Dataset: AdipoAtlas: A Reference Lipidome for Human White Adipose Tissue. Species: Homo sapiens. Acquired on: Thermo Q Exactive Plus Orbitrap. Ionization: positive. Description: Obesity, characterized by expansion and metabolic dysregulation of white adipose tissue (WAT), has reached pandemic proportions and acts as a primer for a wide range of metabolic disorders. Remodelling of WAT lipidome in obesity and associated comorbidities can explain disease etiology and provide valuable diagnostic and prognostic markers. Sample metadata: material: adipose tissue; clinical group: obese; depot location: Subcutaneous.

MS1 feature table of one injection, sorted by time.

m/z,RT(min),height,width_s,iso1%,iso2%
214.084,10.43,1.1e6,19,-,-
121.966,10.43,8.5e5,142,-,-
105.954,10.43,6.9e5,45,-,-
565.404,10.45,7.7e5,9,-,-
700.484,10.45,5.8e5,17,42,-
226.951,10.47,2.1e6,16,-,-
220.935,10.47,9.5e5,18,-,-
102.092,10.54,3.4e6,8,-,-
393.297,10.56,3.4e6,11,26,3
401.341,10.56,1.0e6,10,27,-
409.271,10.56,7.5e5,10,-,-
141.000,10.57,4.0e6,5,7,-
214.095,10.58,1.0e6,12,9,-
388.342,10.59,1.2e6,12,-,-
352.321,10.59,7.0e5,12,-,-
105.954,10.61,6.4e5,11,-,-
146.980,10.62,5.1e6,169,-,-
102.092,10.62,3.4e6,4,-,-
214.085,10.64,1.2e6,19,-,-
358.308,10.65,2.7e6,9,22,3
374.282,10.65,8.9e5,8,-,-
102.092,10.66,4.7e6,3,-,-
114.092,10.66,1.3e6,19,-,-
226.951,10.67,2.2e6,7,-,-
319.299,10.67,6.2e5,9,22,-
226.951,10.72,2.0e6,6,-,-
214.095,10.73,9.9e5,7,-,-
223.096,10.73,8.6e5,23,-,-
105.954,10.73,6.6e5,11,-,-
114.092,10.75,1.3e6,5,-,-
101.079,10.77,5.7e5,3,-,-
141.000,10.78,3.7e6,6,-,-
118.065,10.78,2.2e6,20,-,-
325.310,10.78,1.2e6,8,22,-
214.084,10.78,1.1e6,19,-,-
397.271,10.78,1.0e6,13,23,-
342.337,10.78,9.6e5,8,25,-
359.316,10.78,7.7e5,9,22,-
350.305,10.79,6.5e5,10,25,-
226.951,10.80,2.1e6,3,-,-
141.000,10.83,3.7e6,15,-,-
149.023,10.83,1.8e6,4,-,-
214.095,10.84,1.1e6,12,-,-
102.092,10.85,3.1e6,12,-,-
423.347,10.85,6.6e5,9,27,-
593.442,10.85,6.4e5,8,80,-
159.011,10.88,1.2e6,45,-,-
149.023,10.91,1.6e6,10,-,-
571.429,10.91,6.3e5,9,66,-
338.342,10.94,1.0e6,10,25,-
226.951,10.95,2.2e6,9,-,-
549.416,10.98,6.3e5,9,69,-
214.084,10.98,1.2e6,12,-,-
159.011,10.99,1.2e6,5,-,-
220.934,10.99,1.1e6,9,-,-
356.909,10.99,6.2e5,104,-,-
629.433,11.00,5.9e5,13,-,-
146.980,11.02,5.1e6,91,-,-
226.951,11.02,2.3e6,4,-,-
114.092,11.03,1.3e6,13,-,-
214.095,11.04,9.1e5,11,-,-
527.403,11.06,6.9e5,8,58,-
114.092,11.07,1.2e6,3,-,-
149.023,11.09,1.6e6,4,-,-
223.096,11.10,8.2e5,15,-,-
614.757,11.11,6.6e5,15,65,-
226.951,11.11,2.4e6,25,-,-
125.986,11.11,1.1e6,22,-,-
614.423,11.14,5.9e5,16,-,-
102.092,11.15,3.5e6,7,-,-
149.023,11.15,1.6e6,8,-,-
505.390,11.16,6.1e5,8,66,-
214.084,11.17,1.2e6,10,-,-
599.748,11.17,6.3e5,13,-,-
114.092,11.18,1.3e6,11,-,-
214.094,11.18,6.8e5,2,-,-
463.378,11.19,1.5e6,11,29,-
312.326,11.19,7.2e5,11,24,-
220.934,11.20,1.0e6,14,-,-
141.000,11.23,3.7e6,5,-,-
364.321,11.23,8.2e5,11,-,-
476.329,11.24,6.0e5,12,29,-
324.326,11.25,8.2e5,21,-,-
141.000,11.26,4.0e6,11,-,-
236.071,11.26,6.5e5,7,12,-
100.076,11.29,6.0e6,6,10,-
114.092,11.30,1.3e6,7,-,-
220.934,11.30,1.0e6,8,-,-
149.023,11.32,1.7e6,4,-,-
214.095,11.32,9.8e5,9,-,-
214.085,11.33,1.1e6,2,-,-
461.363,11.34,5.8e5,9,19,-
149.023,11.36,1.7e6,3,-,-
118.065,11.40,2.2e6,39,-,-
114.092,11.42,1.3e6,5,-,-
149.023,11.43,1.8e6,4,-,-
214.084,11.43,1.0e6,18,-,-
102.092,11.44,3.0e6,22,-,-
824.565,11.44,5.8e5,13,95,-
220.934,11.45,1.1e6,4,-,-
